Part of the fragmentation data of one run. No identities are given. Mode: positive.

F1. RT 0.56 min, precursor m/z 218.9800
```
218.9840	100
190.9888	17
200.9730	13
195.9737	4
162.9940	4
134.9989	3
84.9599	3
153.0098	2
172.9779	2
213.9849	2
```

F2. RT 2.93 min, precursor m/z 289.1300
```
217.1049	100
271.1064	64
109.0648	63
271.1439	54
257.1280	49
95.0490	49
123.0805	48
85.0648	47
135.0805	46
221.1536	46
```

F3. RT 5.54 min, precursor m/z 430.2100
```
395.1708	100
377.1604	99
395.1331	98
363.1450	95
317.1389	92
335.1124	87
335.1494	81
367.1375	75
303.1227	74
381.1136	70
```

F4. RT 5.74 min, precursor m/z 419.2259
```
419.2225	100
383.2210	19
401.1592	13
387.1520	11
355.1553	10
109.0652	9
313.1440	9
267.1381	9
373.1655	8
133.1011	8
```

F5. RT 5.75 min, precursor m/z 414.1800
```
379.1383	100
379.1763	99
89.0599	82
351.1441	81
365.1233	70
361.1654	70
319.1175	66
397.1426	66
333.1335	62
347.1127	61
```

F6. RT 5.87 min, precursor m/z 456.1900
```
421.1388	100
343.1169	74
421.1891	70
361.1279	68
407.1259	67
389.1176	65
343.1548	64
403.1808	64
315.1225	62
86.0966	61
```

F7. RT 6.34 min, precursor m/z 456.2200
```
421.1378	100
361.1656	87
421.1875	87
361.1275	86
407.1245	85
403.1779	79
343.1548	78
389.1607	78
389.1219	75
371.1493	71
```

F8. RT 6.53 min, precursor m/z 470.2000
```
99.0441	100
435.1591	92
421.1426	71
375.1420	65
403.1319	60
357.1326	55
329.1384	54
343.1549	50
403.1849	46
453.1707	45
```

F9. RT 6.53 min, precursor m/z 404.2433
```
404.2411	100
337.1267	11
355.1392	10
234.1494	10
277.1062	9
309.1330	9
360.2546	8
369.1541	8
249.1117	7
291.1217	7
```

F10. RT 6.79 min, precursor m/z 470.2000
```
435.1554	100
375.1415	97
421.1413	94
315.1226	72
329.1380	71
357.1711	68
403.1309	64
403.1828	64
325.1434	63
357.1328	61
```

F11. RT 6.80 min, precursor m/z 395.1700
```
395.1683	100
317.1388	64
299.1279	50
271.1332	49
229.1225	45
257.1171	43
345.1336	41
120.0810	40
239.1075	39
173.0963	38
```

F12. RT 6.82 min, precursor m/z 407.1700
```
407.1698	100
329.1386	24
375.1435	22
389.1550	21
241.1232	19
283.1324	18
255.1390	17
227.1067	16
357.1323	16
311.1281	16
```

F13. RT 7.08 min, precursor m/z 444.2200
```
377.1621	100
395.1765	88
331.1543	80
409.1916	72
349.1279	68
349.1652	67
395.1242	67
359.1494	65
271.1333	65
317.1388	64
```

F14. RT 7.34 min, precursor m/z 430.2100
```
381.1544	100
335.1515	81
363.1464	75
303.1248	72
99.0443	69
395.1686	64
317.1404	57
353.1627	53
321.1353	53
345.1732	53
```

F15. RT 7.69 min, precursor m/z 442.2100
```
393.1502	100
407.1638	66
347.1493	64
375.1403	64
287.1278	59
315.1227	58
375.1858	52
333.1331	50
365.1599	48
315.1590	48
```

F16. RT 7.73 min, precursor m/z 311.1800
```
311.1820	100
219.1019	20
233.1173	19
191.1071	14
251.1265	14
279.1230	13
205.1224	13
201.0912	13
173.0963	13
145.1014	12
```

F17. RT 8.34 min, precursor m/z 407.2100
```
407.2155	100
375.1844	88
329.1750	76
107.0857	59
133.1013	59
357.1707	58
123.0805	54
93.0701	53
81.0702	51
227.1073	51
```

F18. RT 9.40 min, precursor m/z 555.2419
```
555.2357	100
107.0858	25
109.1010	25
149.0964	24
81.0700	19
79.0545	14
111.0441	13
159.0805	13
105.0699	13
119.0855	13
```

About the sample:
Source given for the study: environmental samples
Mass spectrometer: Q Exactive
Preparation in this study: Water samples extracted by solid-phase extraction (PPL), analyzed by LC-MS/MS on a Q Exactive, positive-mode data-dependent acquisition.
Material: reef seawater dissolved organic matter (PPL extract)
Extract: solid-phase extraction (PPL)
Setting: coral reef, Moorea
Title: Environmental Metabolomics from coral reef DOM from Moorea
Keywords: DOM, Coral Reef, Moorea, Diossolved Organic Matter, Environmental Metabolomics
Accession: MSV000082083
